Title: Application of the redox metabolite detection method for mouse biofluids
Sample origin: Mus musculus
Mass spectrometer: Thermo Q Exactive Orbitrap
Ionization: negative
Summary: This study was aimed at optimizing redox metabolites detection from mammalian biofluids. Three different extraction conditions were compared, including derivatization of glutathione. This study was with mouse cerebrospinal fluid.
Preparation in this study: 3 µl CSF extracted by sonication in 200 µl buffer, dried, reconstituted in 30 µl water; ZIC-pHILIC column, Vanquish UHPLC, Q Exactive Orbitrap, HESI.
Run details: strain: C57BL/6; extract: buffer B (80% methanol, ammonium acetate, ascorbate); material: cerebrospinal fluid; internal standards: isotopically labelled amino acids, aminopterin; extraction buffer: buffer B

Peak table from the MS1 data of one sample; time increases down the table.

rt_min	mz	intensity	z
10.86	240.059	1.8e4	-
10.86	251.165	1.7e4	-
10.89	374.037	4.1e4	-
10.89	175.022	3.7e4	-
10.89	135.023	3.6e4	-
10.89	710.990	3.2e4	-
10.89	689.008	3.0e4	-
10.89	732.970	2.7e4	-
10.89	704.974	2.6e4	-
10.89	172.986	2.3e4	-
10.89	496.956	1.9e4	-
10.89	163.040	1.8e4	-
10.89	667.025	1.8e4	-
10.89	473.170	1.7e4	-
10.93	351.038	1.2e5	1
10.93	201.038	4.8e4	-
10.93	415.037	3.9e4	-
10.93	127.004	3.8e4	-
10.93	305.063	3.8e4	-
10.93	93.019	3.7e4	-
10.93	456.993	3.5e4	-
10.93	118.015	2.3e4	-
10.93	291.036	2.1e4	-
10.93	350.042	2.1e4	-
10.93	421.989	2.0e4	-
10.93	318.047	1.9e4	-
10.93	224.028	1.8e4	-
10.93	158.015	1.8e4	-
10.93	334.040	1.8e4	-
10.93	105.936	1.7e4	-
10.95	392.028	8.2e4	-
10.95	239.004	6.3e4	-
10.97	284.954	7.1e4	-
10.97	309.992	3.9e4	-
10.97	268.976	3.4e4	-
10.97	387.016	3.0e4	-
10.97	391.032	2.5e4	-
10.97	125.024	2.4e4	-
10.97	145.087	2.1e4	-
10.97	212.075	2.1e4	-
